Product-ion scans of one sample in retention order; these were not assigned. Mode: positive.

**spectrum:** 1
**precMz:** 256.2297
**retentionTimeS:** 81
              Mass relative abundance
=====================================
           95.0822                 63
          101.9539                 39
          135.1151                100
          149.1315                 53
          167.1013                 64
          167.1502                 42
          173.0686                 48
          184.0190                 51
          213.0185                 45
          219.2153                 39
          237.2152                 76
          238.2260                 59
          239.0531                 37
          240.9030                 34

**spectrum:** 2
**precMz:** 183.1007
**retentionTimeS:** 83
              Mass relative abundance
=====================================
           97.9674                 26
          112.9579                 30
          113.9632                 22
          130.9599                 32
          134.9554                 30
          141.9564                100
          143.9932                 50
          150.0589                 31
          159.9687                 82
          165.0978                 23
          167.0394                 22
          176.9733                 24
          181.0716                 23
          183.0994                 64

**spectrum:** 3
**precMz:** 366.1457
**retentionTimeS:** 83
              Mass relative abundance
=====================================
          118.0696                 56
          174.9035                 83
          193.0725                100
          214.0333                 58
          214.8990                 31
          221.1113                 50
          230.2452                 40
          281.1685                 54
          283.1410                 88
          341.2329                 48
          362.7085                 60
          363.2659                 44

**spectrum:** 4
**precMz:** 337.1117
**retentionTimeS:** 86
              Mass relative abundance
=====================================
          121.9945                 45
          149.0148                 34
          244.9947                 40
          277.1746                 21
          281.1218                 52
          282.0603                 40
          294.0858                 65
          298.8767                 30
          311.2002                100
          320.9010                 52
          322.2180                 58
          323.2334                 54
          324.0964                 65
          335.1352                 51

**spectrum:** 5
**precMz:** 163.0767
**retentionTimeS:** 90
              Mass relative abundance
=====================================
          105.0377                 36
          118.8669                  5
          123.0477                 39
          125.9859                 31
          141.9669                 28
          163.0748                100

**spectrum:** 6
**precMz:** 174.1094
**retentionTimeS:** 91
              Mass relative abundance
=====================================
          112.9892                 78
          128.9544                100
          131.9299                 78
          134.9949                 85
          138.0342                 93
          157.9600                 70
          158.9571                 48

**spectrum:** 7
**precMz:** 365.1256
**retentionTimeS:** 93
              Mass relative abundance
=====================================
           94.1180                 64
          148.1535                 49
          195.1271                 54
          233.0776                 82
          238.0169                100
          266.2338                 61
          268.8741                 59
          271.0357                 57
          283.1376                 67
          291.0184                 51
          305.2518                 67
          319.0851                 75
          326.2317                 79
          363.2620                 79

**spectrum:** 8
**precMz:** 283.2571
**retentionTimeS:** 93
              Mass relative abundance
=====================================
           95.0859                 55
          117.0897                 62
          134.1012                 46
          166.0838                 80
          205.0477                 56
          236.9158                 57
          237.9831                 44
          243.0018                 51
          243.2314                100
          257.2497                 58
          258.1001                 48
          264.1497                 55
          281.1751                 50
          283.2576                 70

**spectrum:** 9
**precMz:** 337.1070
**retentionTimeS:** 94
              Mass relative abundance
=====================================
          147.1137                  7
          151.0064                 14
          213.0881                  8
          220.8835                 11
          223.9885                  9
          242.0565                  6
          243.9865                  9
          299.0007                  8
          304.9878                  8
          322.7542                 15
          332.8655                  8
          335.1790                  9
          335.2446                 11
          337.1057                100

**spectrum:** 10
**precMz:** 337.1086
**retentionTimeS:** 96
              Mass relative abundance
=====================================
          130.9964                 15
          161.9850                 15
          191.2296                 11
          204.9424                 12
          207.0362                 13
          209.0371                 15
          227.0521                 11
          237.1090                 11
          254.9095                 12
          313.2037                 13
          318.1403                 15
          319.1671                 17
          335.1353                 17
          337.1049                100

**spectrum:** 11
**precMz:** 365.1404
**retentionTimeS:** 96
              Mass relative abundance
=====================================
          244.0953                 11
          257.7679                  9
          262.9673                  9
          266.9034                 11
          297.9176                 11
          301.1452                 12
          317.1081                 10
          325.6570                 14
          342.1675                  9
          344.9787                 10
          349.1538                  9
          351.9150                 13
          363.1978                 11
          365.1374                100

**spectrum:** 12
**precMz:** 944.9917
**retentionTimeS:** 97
              Mass relative abundance
=====================================
          235.0936                 60
          378.9972                 55
          409.9878                 64
          456.3749                 53
          521.8497                 76
          623.0234                 50
          659.2905                 62
          763.9147                 48
          781.5193                 69
          888.4965                 69
          899.3566                 78
          943.3589                100
          944.9816                 79
          945.0029                 53

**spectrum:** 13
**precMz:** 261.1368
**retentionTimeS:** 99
              Mass relative abundance
=====================================
           92.9401                 93
          149.0732                 86
          174.9695                 77
          201.0095                 59
          241.0327                 70
          244.9325                 86
          247.1178                100
          247.2180                 91

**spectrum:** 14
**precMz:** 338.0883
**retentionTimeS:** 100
              Mass relative abundance
=====================================
          130.9282                 58
          174.8485                 80
          189.9055                 67
          214.2230                 58
          223.2030                 57
          225.1132                 90
          251.0477                 50
          252.8294                 65
          279.1534                 58
          293.1829                 83
          307.2481                100
          319.1816                 67
          331.2375                 73
          336.2150                 75

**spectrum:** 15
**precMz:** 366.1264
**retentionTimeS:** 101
              Mass relative abundance
=====================================
          104.0954                 63
          143.1123                 61
          194.0502                 55
          196.1129                 60
          209.0834                100
          225.9172                 99
          263.9723                 85
          274.9560                 60
          302.1515                 84
          313.2569                 67
          318.9612                 64
          323.2339                 93
          345.0678                 58
          353.3170                 63

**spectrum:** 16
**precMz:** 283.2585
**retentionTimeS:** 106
              Mass relative abundance
=====================================
          119.0840                 56
          124.8580                100
          171.0089                 49
          177.2197                 49
          213.8967                 44
          216.0444                 82
          223.2029                 63
          257.2505                 49
          275.2794                 44
          277.7019                 65
          281.1420                 74
          281.2054                 46
          283.2628                 82

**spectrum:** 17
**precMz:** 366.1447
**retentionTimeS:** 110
              Mass relative abundance
=====================================
          139.9371                 48
          187.8210                 62
          196.0319                 44
          207.0449                 75
          211.0274                 69
          232.2338                 71
          237.0140                 87
          259.0765                 81
          279.1931                 85
          281.1786                 96
          289.2016                 54
          313.2214                 58
          342.2339                 58
          349.1576                100

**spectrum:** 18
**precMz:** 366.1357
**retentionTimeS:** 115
              Mass relative abundance
=====================================
          151.0969                 28
          205.0857                 35
          209.0746                 26
          217.0402                 26
          232.2247                 29
          300.9760                 31
          305.2972                 34
          315.1087                 25
          319.1493                 30
          322.0752                 37
          331.1864                 24
          341.2404                 32
          347.9202                 33
          366.1404                100

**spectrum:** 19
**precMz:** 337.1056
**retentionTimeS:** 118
              Mass relative abundance
=====================================
          107.9293                  7
          124.0076                  8
          147.9791                  9
          152.0648                  8
          157.1279                 10
          213.0619                 12
          220.8717                  8
          239.1206                  7
          245.1412                  8
          274.1048                  8
          313.2036                 16
          335.1954                 13
          335.2518                 14
          337.1028                100

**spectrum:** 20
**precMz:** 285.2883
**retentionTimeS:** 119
              Mass relative abundance
=====================================
          125.0893                 77
          167.1012                 75
          177.9278                 98
          215.9741                 98
          219.2065                 70
          223.0868                 62
          223.1314                 79
          237.1457                 62
          242.0193                 79
          243.2408                 75
          247.2335                 75
          257.2472                 87
          269.1386                 83
          283.2574                100

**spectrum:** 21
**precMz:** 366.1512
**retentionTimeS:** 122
              Mass relative abundance
=====================================
          130.0981                 12
          221.0462                 84
          231.1582                100
          265.0823                 67
          282.1874                 74
          305.2415                 73
          319.1634                 51
          325.1758                 69
          341.2219                 57
          360.8422                 67

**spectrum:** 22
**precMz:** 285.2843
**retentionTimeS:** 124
              Mass relative abundance
=====================================
          126.0976                 55
          130.0550                 63
          139.1166                 62
          149.1339                 73
          205.0336                 82
          213.1899                 56
          225.2206                 55
          249.1463                 62
          257.2456                 50
          269.0114                 50
          270.1486                 50
          283.1211                 50
          283.1472                100
          283.2952                 50

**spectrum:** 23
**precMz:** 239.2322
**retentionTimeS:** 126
              Mass relative abundance
=====================================
           80.9598                 86
          110.9735                 98
          123.1182                 90
          163.0737                 98
          170.0056                 94
          181.0904                 78
          193.1278                 63
          194.9077                 78
          201.1888                100
          209.0342                 69
          219.9321                 37
          221.1883                 75
          237.1120                 71

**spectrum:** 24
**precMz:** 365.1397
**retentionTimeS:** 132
              Mass relative abundance
=====================================
           78.0618                  7
           83.9125                  7
           91.0957                  7
          154.0346                  8
          169.0260                  8
          170.2054                  7
          234.1485                  9
          253.1077                  8
          258.0107                  6
          283.1357                  6
          285.1776                  9
          346.0997                  7
          363.2691                  7
          365.1347                100

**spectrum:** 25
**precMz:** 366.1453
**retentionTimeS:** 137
              Mass relative abundance
=====================================
          199.0981                 16
          243.0983                 20
          309.0474                  8
          318.0873                 19
          366.1412                100

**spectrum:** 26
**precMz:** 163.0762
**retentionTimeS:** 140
              Mass relative abundance
=====================================
          100.9695                 48
          110.0612                 37
          134.1243                 46
          135.9677                 37
          163.0778                100

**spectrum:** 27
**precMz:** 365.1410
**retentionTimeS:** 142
              Mass relative abundance
=====================================
          133.1441                 71
          183.0804                 69
          199.0220                 96
          220.0205                 76
          238.2381                 84
          251.0882                 73
          291.0829                 98
          307.2511                 96
          320.0208                 90
          340.2923                100
          346.1551                 69
          347.1297                 76
          354.0313                 76
          363.2269                 90

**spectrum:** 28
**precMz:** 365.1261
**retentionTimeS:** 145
              Mass relative abundance
=====================================
          118.9341                 59
          221.1085                 56
          253.0888                100
          277.8611                 56
          283.6941                 55
          286.0624                 90
          289.1610                 78
          318.0907                 54
          322.2396                 87
          333.7304                 90
          334.0541                 85
          341.1560                 72
          346.2665                 56
          354.1964                 80

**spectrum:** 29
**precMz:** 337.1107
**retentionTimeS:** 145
              Mass relative abundance
=====================================
           98.9716                 83
          119.0470                 55
          181.7929                100
          188.0748                 52
          189.0341                 48
          214.0597                 67
          223.1005                 68
          244.0425                 67
          305.0818                 78
          311.0554                 77
          314.6850                 57
          331.2119                 58
          335.1573                 50
          335.2229                 67

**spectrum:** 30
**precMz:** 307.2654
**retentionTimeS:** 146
              Mass relative abundance
=====================================
           98.0550                 10
          106.0498                 44
          150.1322                 16
          173.0895                 35
          228.0971                 29
          239.0931                 26
          239.1177                 39
          267.0564                 40
          287.2014                 29
          301.0244                 21
          305.1531                100
          305.2139                 31

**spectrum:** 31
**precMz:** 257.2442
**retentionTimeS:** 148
              Mass relative abundance
=====================================
          122.1066                 36
          129.0898                 36
          135.1265                 44
          145.0041                 35
          184.1052                 33
          197.0279                 33
          215.9331                 34
          221.2208                 33
          223.0629                 51
          237.2223                 37
          240.0879                 41
          255.1165                 39
          255.2240                 36
          257.2480                100

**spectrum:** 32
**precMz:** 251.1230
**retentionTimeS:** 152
              Mass relative abundance
=====================================
           89.8615                 15
          147.1138                 14
          159.0173                 14
          159.1654                  6
          203.0436                 11
          232.0004                  9
          233.2420                 14
          234.2340                  9
          249.1307                 15
          249.1527                 13
          251.1244                100

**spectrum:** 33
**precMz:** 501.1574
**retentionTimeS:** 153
              Mass relative abundance
=====================================
          115.0848                  7
          205.1135                  8
          227.0973                  7
          237.0907                  8
          238.9823                  7
          241.1472                  7
          283.1488                 12
          364.1620                  7
          400.8153                  9
          406.1164                  9
          457.2219                  7
          489.4996                  9
          497.2405                  9
          501.1571                100

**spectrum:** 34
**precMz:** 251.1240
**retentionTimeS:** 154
              Mass relative abundance
=====================================
          123.0278                 19
          165.9968                 24
          173.1472                 12
          181.9406                 15
          195.0912                 25
          201.0914                 26
          204.1398                 20
          215.1444                 12
          233.9325                 12
          236.1172                 11
          249.0741                 15
          249.1531                 20
          251.1245                100

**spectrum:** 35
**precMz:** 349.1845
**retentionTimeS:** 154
              Mass relative abundance
=====================================
          149.0562                 31
          153.0536                 57
          154.0608                 34
          183.0618                 35
          185.0831                100
          186.0814                 56
          193.0699                 32
          211.0926                 35
          247.1116                 32
          287.0294                 41
          328.1870                 36
          333.0945                 36
          347.1078                 32
          349.1839                 49

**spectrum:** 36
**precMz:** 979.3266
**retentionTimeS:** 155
              Mass relative abundance
=====================================
          229.0448                 21
          232.0699                 23
          306.1531                 22
          331.1427                 21
          384.1017                 25
          421.0962                 23
          501.0641                 23
          501.1509                100
          502.1580                 55
          520.1323                 30
          547.1234                 21
          693.1888                 26
          810.1987                 30
          975.4207                 26

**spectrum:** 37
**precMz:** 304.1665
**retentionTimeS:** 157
              Mass relative abundance
=====================================
          132.0806                 33
          144.0804                 31
          147.1112                 24
          243.8775                 22
          247.0801                 22
          251.1261                 24
          269.1646                 24
          281.1952                 28
          282.0582                 39
          284.1634                 24
          287.1354                 26
          298.1580                 37
          302.1821                 24
          304.1660                100

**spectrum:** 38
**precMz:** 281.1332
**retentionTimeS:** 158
              Mass relative abundance
=====================================
           92.9765                 42
          103.0662                 40
          153.0556                 40
          169.8966                 50
          195.0939                 40
          197.0978                 38
          203.8099                 37
          205.0164                 37
          221.0640                 38
          229.0629                 40
          242.0535                 38
          242.9864                 39
          265.1439                100
          279.1160                 43

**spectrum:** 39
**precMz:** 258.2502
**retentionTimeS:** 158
              Mass relative abundance
=====================================
           96.0862                 63
          130.0051                 68
          141.0931                 67
          146.0774                100
          207.1078                 75
          213.9140                 40
          224.2000                 61
          232.0457                 49
          234.9502                 74
          237.0692                 72
          238.2259                 63
          242.1464                 74
          248.0667                 86
          256.2586                 88

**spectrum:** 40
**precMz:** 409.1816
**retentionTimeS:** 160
              Mass relative abundance
=====================================
          125.0649                 18
          165.2078                 19
          176.0848                 21
          201.1223                 20
          267.0464                 24
          276.1153                 25
          315.9607                 23
          324.1036                 18
          350.0804                 20
          400.1857                 24
          406.4852                 25
          406.8465                 24
          406.8866                 22
          409.1822                100

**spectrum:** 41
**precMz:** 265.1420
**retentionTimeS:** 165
              Mass relative abundance
=====================================
          107.0482                 22
          120.0872                 20
          127.1412                 18
          129.0672                 18
          150.1930                 21
          157.0814                 20
          168.0751                 22
          201.0348                 23
          207.0970                 42
          227.0820                 22
          249.1110                 45
          259.1276                 19
          263.1241                 42
          265.1412                100

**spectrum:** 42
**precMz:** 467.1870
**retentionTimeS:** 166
              Mass relative abundance
=====================================
          119.0470                 24
          133.8986                 20
          237.0018                 26
          239.0038                 24
          239.1146                 19
          265.1407                 21
          291.1952                 21
          325.1580                 29
          340.4211                 20
          391.1396                 22
          416.1812                 20
          434.1431                 20
          462.9038                 23
          467.1902                100

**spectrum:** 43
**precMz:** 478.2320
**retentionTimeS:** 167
              Mass relative abundance
=====================================
          176.0452                100
          183.0321                 83
          199.0784                 85
          212.9371                 98
          265.1440                 89
          266.0814                 98
          266.1366                 98
          279.1232                 85
          329.1576                 87
          394.1014                 92
          409.0737                 87
          422.1550                 87
          462.2445                100
          475.1147                 94

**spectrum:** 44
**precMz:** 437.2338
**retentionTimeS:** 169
              Mass relative abundance
=====================================
          183.1074                 10
          195.2301                 10
          211.1025                  8
          217.8266                 11
          222.0831                  9
          251.0883                 10
          284.1399                  9
          295.1106                  8
          322.0393                  9
          344.0919                  9
          394.1012                 11
          397.9709                  9
          418.1974                  9
          437.2343                100

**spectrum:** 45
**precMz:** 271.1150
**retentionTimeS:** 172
              Mass relative abundance
=====================================
          111.9653                 25
          123.1159                 23
          155.1457                 31
          167.1114                 30
          169.0803                 23
          178.0445                 37
          209.1463                 23
          212.1100                 27
          213.0473                 26
          223.1908                 22
          229.2074                 28
          247.0269                 25
          269.1385                 23
          271.1126                100

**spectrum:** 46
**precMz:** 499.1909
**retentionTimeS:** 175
              Mass relative abundance
=====================================
          121.0664                 17
          130.9873                 17
          139.0390                 19
          147.0436                 26
          188.0747                 17
          196.8855                 19
          265.1394                 24
          267.1245                 32
          267.1574                 19
          273.1040                 19
          321.8643                 20
          335.0951                 20
          397.1217                 18
          499.1953                100

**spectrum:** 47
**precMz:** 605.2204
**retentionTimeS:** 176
              Mass relative abundance
=====================================
          225.0950                 18
          262.1191                 26
          268.9362                 17
          309.1591                 18
          337.0948                 19
          365.1380                 23
          373.0499                 17
          516.1277                 20
          520.7365                 19
          575.1935                 17
          602.3134                 21
          603.2041                 81
          603.5499                 21
          605.2172                100

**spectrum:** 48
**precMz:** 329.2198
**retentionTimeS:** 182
              Mass relative abundance
=====================================
          103.0541                 30
          131.0852                 37
          137.0537                 30
          195.1494                 30
          199.0109                 34
          209.0946                 30
          253.0990                 30
          254.0045                 44
          273.1040                 31
          278.1762                 29
          288.2309                 33
          314.1413                 29
          327.1631                 33
          329.2196                100

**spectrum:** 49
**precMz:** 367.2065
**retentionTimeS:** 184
              Mass relative abundance
=====================================
          105.0620                  9
          168.9767                 10
          219.1002                 10
          230.1363                 10
          236.1416                  9
          249.1208                 10
          253.0694                 11
          274.0980                 10
          348.0311                 10
          349.2105                 11
          351.2207                 17
          364.2146                 12
          365.1342                100
          365.1876                 15

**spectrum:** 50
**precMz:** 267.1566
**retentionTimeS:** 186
              Mass relative abundance
=====================================
           85.1164                  2
           87.9304                  2
          117.0746                  2
          147.1208                  2
          183.0938                  2
          190.0644                  4
          205.0875                  5
          216.1466                  2
          217.0909                  4
          249.1094                  3
          249.1473                  2
          261.3139                  2
          265.1416                 21
          267.1570                100

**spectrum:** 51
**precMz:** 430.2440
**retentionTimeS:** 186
              Mass relative abundance
=====================================
          115.0348                 21
          129.0332                 16
          181.0501                 12
          190.0175                 12
          199.1203                 12
          216.1245                 27
          221.0638                 11
          231.1248                 13
          249.0046                 15
          393.7178                 12
          411.1208                 15
          413.2907                 11
          428.1502                 13
          430.2419                100

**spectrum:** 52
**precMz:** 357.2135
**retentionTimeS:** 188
              Mass relative abundance
=====================================
          119.0425                 16
          123.1168                 17
          126.0505                 16
          163.0708                 15
          203.1170                 20
          250.1586                 49
          273.1235                 17
          277.1048                 15
          279.1595                 17
          293.0863                 17
          316.1409                 16
          341.1555                 17
          355.1793                 35
          357.2134                100

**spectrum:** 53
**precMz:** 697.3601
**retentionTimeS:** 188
              Mass relative abundance
=====================================
          109.0695                 48
          230.0820                 37
          267.1558                 50
          274.0717                 52
          355.2080                 38
          369.2396                 40
          452.2088                 41
          565.2030                 43
          572.1706                 45
          572.2134                 41
          585.1597                 51
          619.1342                 40
          657.9977                 41
          697.3641                100

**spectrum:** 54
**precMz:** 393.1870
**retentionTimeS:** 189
              Mass relative abundance
=====================================
          111.0468                 14
          149.0249                 19
          167.0778                 13
          211.0994                 16
          215.2287                 13
          228.0576                 14
          235.1299                 12
          301.1007                 14
          301.2139                 14
          302.1058                 12
          357.1612                 19
          364.1538                 16
          391.2084                 15
          393.1877                100

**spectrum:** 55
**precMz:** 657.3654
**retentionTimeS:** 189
              Mass relative abundance
=====================================
          151.0380                 32
          181.0447                 29
          241.1220                 24
          263.0929                 24
          285.1266                 37
          301.1310                 25
          347.1294                 30
          393.1917                 32
          431.1494                 27
          581.2758                 32
          603.2118                 25
          635.8758                 26
          655.3439                 28
          657.3597                100

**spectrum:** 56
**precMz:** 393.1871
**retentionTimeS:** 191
              Mass relative abundance
=====================================
          207.1048                 11
          211.1024                 13
          224.1730                 12
          228.0367                 15
          229.0688                 15
          252.0921                 14
          311.1708                 13
          320.0991                 13
          341.2070                 12
          341.2438                 13
          342.6902                 13
          391.1117                 16
          391.1668                 14
          393.1880                100

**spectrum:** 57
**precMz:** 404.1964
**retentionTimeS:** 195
              Mass relative abundance
=====================================
          143.0860                 20
          156.0147                 21
          205.0791                 20
          231.0493                 21
          235.0923                 20
          256.0770                 19
          268.0948                 25
          272.1508                 73
          301.0865                 24
          319.1208                 20
          360.1167                 19
          402.1333                 30
          402.1622                 21
          404.1963                100

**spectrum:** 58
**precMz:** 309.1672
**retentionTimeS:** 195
              Mass relative abundance
=====================================
           92.8748                 26
          125.1250                 23
          135.0826                 25
          139.0766                 22
          139.1447                 22
          154.0618                 22
          199.0745                 22
          202.8223                 23
          207.1135                 23
          208.0780                 27
          209.8523                 20
          215.0333                 22
          307.1495                100
          309.1680                 75

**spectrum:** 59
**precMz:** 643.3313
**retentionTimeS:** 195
              Mass relative abundance
=====================================
          246.0707                 32
          275.0052                 34
          281.1619                 36
          314.6707                 42
          323.1870                 34
          328.1436                 39
          349.1701                 36
          453.1662                 46
          490.2790                 32
          536.6620                 41
          612.1715                 35
          640.4066                 51
          640.7995                 32
          643.3366                100

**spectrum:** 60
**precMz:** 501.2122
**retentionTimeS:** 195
              Mass relative abundance
=====================================
           88.0667                 61
          127.0313                 43
          153.0965                 49
          291.1204                 44
          295.1312                 55
          310.9991                 59
          397.2448                 49
          402.8418                 58
          406.7220                 48
          427.2409                 46
          437.2339                 58
          496.5880                 53
          499.2633                 45
          501.2112                100

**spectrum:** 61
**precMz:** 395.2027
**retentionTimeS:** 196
              Mass relative abundance
=====================================
          145.1032                 11
          171.0972                  9
          188.0993                 13
          189.1024                 11
          209.1176                 12
          211.0931                 10
          245.0726                  9
          277.2177                 10
          325.1112                  9
          325.8221                 11
          359.2560                  9
          393.1851                 22
          393.2225                 16
          395.2038                100

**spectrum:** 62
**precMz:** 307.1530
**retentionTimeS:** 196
              Mass relative abundance
=====================================
           99.0468                 12
          104.9988                 11
          132.0669                 11
          144.0972                 10
          151.1067                  8
          173.1051                  8
          181.0877                  8
          193.0808                  9
          227.0281                  9
          273.1501                  9
          289.1473                  9
          305.1360                 15
          305.2102                  8
          307.1519                100

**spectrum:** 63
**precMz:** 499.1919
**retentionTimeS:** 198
              Mass relative abundance
=====================================
          137.0676                 33
          180.8279                 26
          189.0585                 24
          252.0700                 25
          299.1520                 25
          369.1695                 26
          382.6909                 28
          415.1299                 28
          483.2310                 27
          491.1385                 24
          492.2684                 32
          497.1600                 26
          497.2291                 33
          499.1934                100

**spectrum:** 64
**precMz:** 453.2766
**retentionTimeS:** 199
              Mass relative abundance
=====================================
          120.0784                 35
          123.0452                 43
          154.0913                 39
          249.9603                 46
          270.0959                 42
          316.8810                 37
          342.0715                 35
          365.2143                 36
          367.2330                 37
          437.2233                 39
          450.2470                 36
          451.1555                 42
          451.2339                 48
          453.2726                100

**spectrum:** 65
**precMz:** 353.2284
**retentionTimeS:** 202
              Mass relative abundance
=====================================
          127.0783                 29
          160.9909                 20
          188.1237                 21
          194.1136                 22
          195.1104                 19
          235.0958                 20
          239.1513                 19
          266.1136                 29
          290.6959                 22
          291.6876                 21
          338.2393                 19
          350.0020                 21
          351.1866                 25
          353.2299                100

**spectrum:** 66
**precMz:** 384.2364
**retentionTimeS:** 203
              Mass relative abundance
=====================================
          121.0991                 16
          167.0753                 17
          223.1372                 12
          233.0441                 17
          259.1018                 16
          267.1569                 15
          283.0538                 12
          295.1309                 12
          313.1999                 17
          319.0743                 11
          347.1370                 14
          351.2281                 17
          382.1876                 16
          384.2331                100

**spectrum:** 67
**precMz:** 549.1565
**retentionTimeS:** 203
              Mass relative abundance
=====================================
          135.0825                 15
          175.1141                 13
          187.0823                 14
          207.0905                 12
          222.7984                 13
          249.0424                 15
          332.9814                 13
          335.1459                 14
          337.1064                 59
          454.1154                 13
          514.2479                 14
          525.5706                 13
          532.1571                 13
          549.1548                100

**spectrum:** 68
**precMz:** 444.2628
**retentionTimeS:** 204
              Mass relative abundance
=====================================
           76.0942                 15
           77.1115                 15
          120.0828                 16
          159.0698                 18
          165.0798                 15
          173.0422                 16
          197.0921                 16
          208.1430                 17
          227.0399                 21
          233.0791                100
          234.0839                 21
          240.1649                 17
          337.0798                 15
          338.3015                 20

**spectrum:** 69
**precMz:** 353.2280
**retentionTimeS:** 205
              Mass relative abundance
=====================================
          129.0695                 34
          177.0845                 30
          212.0491                 25
          215.1033                 43
          219.0680                 25
          221.1053                 23
          237.0139                 36
          267.0854                 29
          284.0291                 25
          291.2052                 32
          347.2112                 35
          351.1832                100
          351.2131                 92
          353.2255                 65

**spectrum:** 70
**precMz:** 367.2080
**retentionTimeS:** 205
              Mass relative abundance
=====================================
          111.0405                 11
          163.0734                 12
          197.9985                 14
          225.0441                 11
          235.1576                 12
          244.0982                 11
          293.1750                 14
          302.1406                 11
          321.2290                 14
          331.1862                 14
          333.0142                 11
          365.1400                100
          365.1955                 11
          367.2035                 40

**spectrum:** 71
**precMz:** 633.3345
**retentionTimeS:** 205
              Mass relative abundance
=====================================
          124.0452                 29
          133.0660                 27
          181.0796                 26
          208.0655                 26
          234.0784                 27
          280.1914                 27
          367.1073                 30
          371.1223                 36
          526.0956                 33
          585.5114                 27
          630.8362                 25
          631.1922                 32
          631.3772                 25
          633.3354                100

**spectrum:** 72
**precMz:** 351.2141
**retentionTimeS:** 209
              Mass relative abundance
=====================================
          125.0581                 15
          137.0605                 17
          205.0618                 15
          211.0647                 16
          211.1515                 14
          215.0652                 15
          239.1296                 14
          287.1705                 15
          293.1714                 16
          299.9992                 15
          333.2174                 14
          349.1720                 20
          349.1980                 45
          351.2137                100

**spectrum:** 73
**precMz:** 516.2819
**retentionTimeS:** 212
              Mass relative abundance
=====================================
          159.0924                 62
          160.9959                 69
          198.0432                 61
          216.1115                 61
          227.1359                 71
          232.1337                 64
          247.0769                 65
          319.2201                 61
          398.2884                 57
          481.2684                 62
          484.7985                 67
          505.2964                 57
          514.7761                 57
          516.2855                100

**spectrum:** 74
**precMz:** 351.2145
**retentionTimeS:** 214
              Mass relative abundance
=====================================
          141.0314                 12
          168.0723                 10
          173.0971                 12
          230.1181                 14
          235.0976                 16
          263.1283                 12
          289.0657                 11
          293.1407                 16
          294.1400                 11
          327.1560                 13
          334.1918                 11
          335.9442                 12
          349.1797                 13
          351.2145                100

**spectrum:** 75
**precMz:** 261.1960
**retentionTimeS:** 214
              Mass relative abundance
=====================================
          137.8749                 16
          148.1218                 17
          161.0918                 21
          205.1017                 25
          205.1387                 21
          218.1467                 25
          219.0884                 14
          230.1242                 31
          241.0849                 14
          243.1723                 20
          259.0825                 16
          259.1299                 18
          259.1800                 17
          261.1959                100

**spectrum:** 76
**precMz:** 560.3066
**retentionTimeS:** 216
              Mass relative abundance
=====================================
          100.0614                 27
          241.1032                 31
          261.0595                 26
          296.1230                 33
          297.1033                 31
          301.2067                 27
          351.1866                 27
          437.2163                 32
          525.9168                 34
          536.5134                 53
          539.2414                 27
          549.3314                 34
          558.3386                 28
          560.3056                100

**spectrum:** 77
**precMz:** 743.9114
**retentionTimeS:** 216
              Mass relative abundance
=====================================
          232.1028                 80
          271.1073                 73
          302.9675                 67
          383.1304                 76
          387.1927                 91
          419.1984                 76
          521.0443                 71
          521.2033                 76
          562.7114                 77
          659.6725                 68
          670.9977                100
          692.3285                 97
          732.6313                 82
          739.9167                 67

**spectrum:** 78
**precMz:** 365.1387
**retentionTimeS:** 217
              Mass relative abundance
=====================================
          135.1216                  7
          151.8731                  7
          206.0832                  6
          220.2061                  6
          247.1339                  6
          254.7468                  6
          265.1368                  6
          293.1336                  6
          310.1600                  8
          325.9615                  6
          327.1952                  6
          331.1928                  7
          363.1711                 10
          365.1366                100

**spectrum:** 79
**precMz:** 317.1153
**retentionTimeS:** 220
              Mass relative abundance
=====================================
          105.0395                 28
          107.0645                 26
          149.0600                 37
          150.0587                 22
          185.0407                 24
          203.0800                 18
          206.0548                 23
          214.0710                 26
          217.0105                 20
          263.1348                 24
          283.1575                 20
          295.1103                 23
          297.1687                 22
          317.1172                100

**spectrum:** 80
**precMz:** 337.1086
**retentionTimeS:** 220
              Mass relative abundance
=====================================
          105.0701                 15
          121.8339                 13
          164.1171                 13
          181.0661                 16
          183.1395                 12
          209.0973                 13
          244.1105                 13
          279.1295                 16
          295.2026                 13
          301.2104                 15
          317.1063                 34
          322.1104                 16
          335.1770                 13
          337.1042                100

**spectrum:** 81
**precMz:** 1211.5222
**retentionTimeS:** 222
              Mass relative abundance
=====================================
           76.0647                 11
          231.0171                 12
          237.0781                 12
          283.1743                 12
          303.0371                 12
          616.2996                 12
          617.2551                100
          618.2552                 56
          619.2693                 22
          750.3106                 11
          911.3631                 12
          987.8795                 12
         1080.5643                 14
         1092.3993                 13

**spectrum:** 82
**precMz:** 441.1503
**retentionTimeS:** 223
              Mass relative abundance
=====================================
          213.0996                 34
          223.1432                 34
          236.2943                 31
          257.9626                 34
          263.0995                 30
          280.1981                 31
          289.1100                 36
          353.1443                 42
          371.1530                 30
          389.1697                 31
          395.2081                 34
          409.1096                 31
          415.1826                 37
          441.1472                100

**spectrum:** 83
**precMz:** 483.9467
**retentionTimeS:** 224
              Mass relative abundance
=====================================
          164.0993                 18
          211.0996                 16
          240.0910                 18
          279.0466                 15
          301.8397                 16
          305.1267                 16
          331.8530                 17
          370.1491                 15
          388.0515                 18
          441.1483                100
          442.1576                 23
          475.2923                 14
          481.2581                 14
          482.2712                 21

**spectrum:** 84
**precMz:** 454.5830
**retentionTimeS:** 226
              Mass relative abundance
=====================================
          197.1117                 67
          201.0517                 69
          209.0802                 71
          209.1032                 81
          243.1472                 79
          257.8125                 67
          268.9003                 72
          283.1611                 75
          292.2353                 72
          298.1511                 68
          332.2157                 68
          384.3046                 71
          452.2006                 67
          452.2646                100

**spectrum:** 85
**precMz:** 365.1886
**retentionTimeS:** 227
              Mass relative abundance
=====================================
          105.0702                 41
          149.0633                 45
          156.1911                 37
          158.0723                 36
          188.1155                 36
          221.1467                 33
          235.0904                 39
          272.1016                 36
          297.2856                 36
          309.1273                 39
          314.1870                 37
          342.9961                 42
          363.1836                 42
          365.1925                100

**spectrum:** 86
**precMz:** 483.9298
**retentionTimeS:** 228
              Mass relative abundance
=====================================
          139.8733                 14
          177.1078                 13
          188.1072                 16
          249.1490                 13
          256.1754                 14
          273.1464                 13
          274.1210                 14
          302.1700                 15
          302.8465                 19
          448.1377                 14
          477.3638                 14
          481.9352                 26
          482.2885                 25
          483.9343                100

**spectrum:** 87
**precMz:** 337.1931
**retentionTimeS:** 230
              Mass relative abundance
=====================================
          124.1161                 41
          127.9705                 39
          164.0789                 36
          169.0983                 50
          235.0537                 31
          249.9037                 36
          251.1070                 32
          260.1601                 32
          265.1307                 31
          274.0387                 37
          314.2151                 34
          320.1524                 33
          335.2308                 35
          337.1937                100

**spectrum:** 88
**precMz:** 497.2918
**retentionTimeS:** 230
              Mass relative abundance
=====================================
          207.7813                 51
          216.0646                 52
          232.1321                 76
          257.8123                 53
          265.1404                 57
          265.1629                 50
          301.8464                 48
          321.7784                 48
          345.1595                 49
          392.1396                 48
          490.2853                 48
          491.2727                 50
          495.2580                 48
          497.2884                100

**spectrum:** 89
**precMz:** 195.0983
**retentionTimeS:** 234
              Mass relative abundance
=====================================
          122.0185                 19
          124.0673                 24
          131.9432                 21
          134.1033                 20
          135.0513                 42
          161.0639                 19
          174.0462                 20
          177.0922                 20
          177.1319                 19
          184.0996                 23
          193.0528                 20
          193.0971                 22
          193.1220                 57
          195.0987                100

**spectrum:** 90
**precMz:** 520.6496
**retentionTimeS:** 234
              Mass relative abundance
=====================================
          103.9083                 57
          133.0888                 45
          135.0130                 54
          179.0683                 45
          199.1227                 55
          219.0706                 61
          221.1346                 50
          249.0610                 47
          265.1590                100
          309.1935                 52
          413.6708                 51
          489.9785                 50
          503.3114                 50
          520.6492                 55

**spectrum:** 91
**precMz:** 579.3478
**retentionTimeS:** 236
              Mass relative abundance
=====================================
          124.0806                 34
          265.1403                 35
          265.1662                 30
          365.1300                 88
          439.0330                 34
          442.2249                 38
          474.2294                 37
          545.6992                 48
          562.6174                 35
          563.0046                 32
          576.2996                 32
          577.2394                 35
          577.3053                100
          577.3644                 51

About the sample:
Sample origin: Homo sapiens
MS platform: maXis
Preparation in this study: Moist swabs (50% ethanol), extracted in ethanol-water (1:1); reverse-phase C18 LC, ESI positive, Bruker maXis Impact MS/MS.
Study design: Skin swabs from many body sites of two healthy volunteers were analysed by LC-MS/MS to map the molecular composition of the skin surface in 3D. Beauty products used by the subjects and blanks are also included.
Clinical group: healthy
Method: electrospray ionization (positive), C18 reverse phase, maXis Impact
Material: skin swab
Extract: ethanol-water (1:1)
Project: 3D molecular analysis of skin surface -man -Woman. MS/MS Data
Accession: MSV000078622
